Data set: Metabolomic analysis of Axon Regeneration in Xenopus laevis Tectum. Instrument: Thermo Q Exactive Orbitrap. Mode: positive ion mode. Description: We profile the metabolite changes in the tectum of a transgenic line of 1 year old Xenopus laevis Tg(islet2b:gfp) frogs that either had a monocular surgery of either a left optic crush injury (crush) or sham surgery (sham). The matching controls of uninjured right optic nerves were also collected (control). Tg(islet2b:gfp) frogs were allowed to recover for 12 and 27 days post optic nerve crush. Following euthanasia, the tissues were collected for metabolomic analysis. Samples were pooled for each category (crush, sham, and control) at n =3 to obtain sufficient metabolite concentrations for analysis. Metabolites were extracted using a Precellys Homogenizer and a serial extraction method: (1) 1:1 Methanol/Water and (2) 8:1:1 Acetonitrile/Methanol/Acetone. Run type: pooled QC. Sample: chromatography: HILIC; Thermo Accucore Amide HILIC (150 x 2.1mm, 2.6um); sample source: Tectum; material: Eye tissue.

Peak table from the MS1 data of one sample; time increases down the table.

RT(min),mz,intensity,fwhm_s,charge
4.64,134.081,3.1e5,22,-
4.64,124.076,2.9e5,10,-
4.64,278.066,2.6e5,4,-
4.64,302.195,2.0e5,10,-
4.64,323.224,1.6e5,10,-
4.64,260.043,1.5e5,27,-
4.64,446.258,8.4e4,5,-
4.64,131.118,6.6e4,67,-
4.64,708.486,6.1e4,17,-
4.64,599.378,5.7e4,12,-
4.65,208.117,7.4e5,18,-
4.65,117.102,6.1e4,29,-
4.67,143.081,1.7e5,46,-
4.67,70.066,6.8e4,34,-
4.69,112.076,7.8e4,23,-
4.69,110.071,7.0e4,22,-
4.69,85.040,6.1e4,105,-
4.69,89.098,6.1e4,10,-
4.71,82.066,2.7e5,18,-
4.71,132.081,1.5e5,54,-
4.71,151.096,7.8e4,43,-
4.71,205.143,7.4e4,112,-
4.71,108.081,7.3e4,22,-
4.72,222.169,5.7e5,18,-
4.72,336.309,6.2e4,10,-
4.74,167.154,3.8e5,7,-
4.74,104.192,5.1e4,7,-
4.74,150.127,5.0e4,10,-
4.76,83.057,2.6e5,7,-
4.76,84.081,1.8e5,168,-
4.76,104.087,1.7e5,5,-
4.76,83.050,5.0e4,6,-
4.78,104.113,4.9e5,6,-
4.81,85.067,1.1e5,8,-
4.81,87.709,1.0e5,17,-
4.81,87.707,7.5e4,12,-
4.81,284.098,7.0e4,13,-
4.81,150.066,6.6e4,18,-
4.81,258.169,6.1e4,10,-
4.81,88.051,5.6e4,16,-
4.81,309.245,5.3e4,58,-
4.83,147.117,1.4e5,9,-
4.83,789.362,1.2e5,16,-
4.83,139.069,1.2e5,39,-
4.83,108.068,9.8e4,45,-
4.83,87.705,9.6e4,16,-
4.83,103.515,8.1e4,15,-
4.83,789.382,6.1e4,19,-
4.84,120.081,2.6e5,16,-
4.84,130.097,1.5e5,7,-
4.84,87.708,1.0e5,15,-
4.84,164.128,8.4e4,18,-
4.86,245.180,5.2e5,10,-
4.86,148.114,5.0e5,10,-
4.86,253.211,4.8e5,10,1
4.86,120.102,2.9e5,25,-
4.86,148.133,2.2e5,10,-
4.86,117.110,2.2e5,20,-
4.86,207.112,1.9e5,9,-
4.86,83.056,1.7e5,8,-
4.86,98.043,1.7e5,95,-
4.86,199.001,1.6e5,8,-
4.86,313.197,1.4e5,10,-
4.86,82.042,1.2e5,201,-
4.86,488.356,8.4e4,8,-
4.86,198.136,7.7e4,23,-
4.86,257.302,7.1e4,20,-
4.86,320.288,7.0e4,12,-
4.86,216.195,5.3e4,17,-
4.88,220.117,1.0e5,18,-
4.88,336.273,1.0e5,15,-
4.88,205.190,6.7e4,24,-
4.88,103.514,6.5e4,15,-
4.88,167.012,5.6e4,18,-
4.90,112.076,7.1e4,17,-
4.90,91.863,5.7e4,9,-
4.91,332.330,7.4e5,10,-
4.91,304.299,6.1e5,10,-
4.91,256.299,5.0e5,10,-
4.91,298.310,4.1e5,7,1
4.91,196.205,3.1e5,7,-
4.91,318.291,2.2e5,8,-
4.91,104.704,1.7e5,15,-
4.91,244.186,1.4e5,12,-
4.91,495.326,1.0e5,10,-
4.91,121.068,9.0e4,6,-
4.91,153.138,7.1e4,10,-
4.91,87.702,6.4e4,16,-
4.91,758.567,6.0e4,9,-
4.91,208.039,6.0e4,21,-
4.93,106.053,6.5e4,24,-
4.95,77.071,1.7e5,73,-
4.98,168.123,1.4e5,38,-
4.98,98.097,1.1e5,18,-
4.98,151.096,7.7e4,9,-
4.98,85.040,7.7e4,26,-
4.98,110.071,6.8e4,29,-
5.00,86.097,2.5e5,15,-
5.00,296.242,1.3e5,10,-
5.00,103.059,1.2e5,27,-
5.00,280.096,1.0e5,19,-
5.00,278.232,1.0e5,18,-
5.00,76.076,9.8e4,51,-
5.00,87.707,8.0e4,21,-
5.00,136.075,7.4e4,53,-
5.00,107.060,6.5e4,27,-
5.00,181.988,6.1e4,23,-
5.00,131.081,5.9e4,20,-
5.00,350.325,5.8e4,25,-
5.00,87.708,5.6e4,15,-
5.00,180.159,5.5e4,14,-
5.00,157.133,5.1e4,15,-
5.02,173.128,2.9e5,17,-
5.02,240.180,1.6e5,15,-
5.02,278.066,1.3e5,5,-
5.02,192.122,9.8e4,30,-
5.02,115.087,6.4e4,21,-
5.02,544.337,6.4e4,13,-
5.02,107.070,6.1e4,8,-
5.02,111.055,5.7e4,8,-
5.04,84.058,6.8e5,22,-
5.04,208.117,5.1e5,13,1
5.04,101.071,4.4e5,10,-
5.04,81.988,2.6e5,4,-
5.04,134.081,2.2e5,5,-
5.04,210.169,1.7e5,35,-
5.04,168.123,1.6e5,23,-
5.04,168.076,1.5e5,28,-
5.04,150.127,8.8e4,10,-
5.04,151.061,7.9e4,24,-
5.04,112.051,7.0e4,18,-
5.04,322.294,6.9e4,26,-
5.04,163.122,6.9e4,12,-
5.04,142.122,6.5e4,7,-
5.04,144.138,6.3e4,32,-
5.04,99.056,5.9e4,55,-
5.04,154.122,5.8e4,12,-
5.04,164.143,5.5e4,59,-
5.04,91.095,5.5e4,26,-
5.04,139.119,5.1e4,15,-
5.05,124.097,2.0e5,76,-
5.05,104.126,8.9e4,6,-
5.07,104.118,1.6e5,14,-
5.07,152.128,6.3e4,61,-
5.07,100.076,6.2e4,32,-
5.09,82.066,1.3e5,13,-
5.09,251.204,7.1e4,29,-
5.11,243.183,3.9e5,4,-
5.11,253.211,2.2e5,4,-
5.11,298.309,2.0e5,4,-
5.11,245.180,1.7e5,5,-
5.11,134.081,1.6e5,4,-
5.11,203.995,1.0e5,8,-
5.11,137.948,1.0e5,10,-
5.11,114.893,6.1e4,9,-
5.11,337.145,5.5e4,14,-
5.12,112.896,1.1e5,10,-
5.12,193.143,8.3e4,25,-
5.12,98.071,7.8e4,10,-
5.12,75.094,6.4e4,35,-
5.12,178.145,6.3e4,7,-
5.12,233.118,6.2e4,7,-
5.12,194.128,5.8e4,17,-
5.14,104.071,1.8e5,16,-
5.14,258.899,1.0e5,17,-
5.14,286.237,6.1e4,29,-
5.14,208.154,5.9e4,26,-
5.16,266.195,5.4e4,25,-
5.18,137.118,6.9e5,16,1
5.18,166.107,6.5e5,6,-
5.18,176.164,4.3e5,8,-
5.18,207.206,3.9e5,4,-
5.18,265.111,3.6e5,7,-
5.18,122.924,3.5e5,4,-
5.18,104.111,3.3e5,4,-
5.18,104.114,2.7e5,4,-
5.18,150.058,2.3e5,4,-
5.18,182.085,2.3e5,4,-
5.18,198.059,1.8e5,5,-
5.18,278.066,1.6e5,7,-
5.18,147.977,1.5e5,4,-
5.18,233.078,1.4e5,9,-
5.18,96.922,1.4e5,12,-
5.18,271.130,1.3e5,4,-
5.18,289.140,1.2e5,5,-
5.18,144.102,1.1e5,7,-
5.18,190.911,1.0e5,8,-
5.18,231.099,6.7e4,8,-
5.18,105.954,5.3e4,14,-
5.18,248.870,5.3e4,14,-
5.18,189.052,5.2e4,12,-
5.18,329.171,5.2e4,13,-
5.19,103.087,1.8e5,21,-
5.19,104.113,1.1e5,6,-
5.19,232.896,7.8e4,15,-
5.19,164.909,5.4e4,8,-
5.21,167.154,2.6e5,5,-
5.23,222.169,7.5e5,28,-
5.23,88.076,7.2e5,13,-
5.23,152.081,6.4e5,14,-
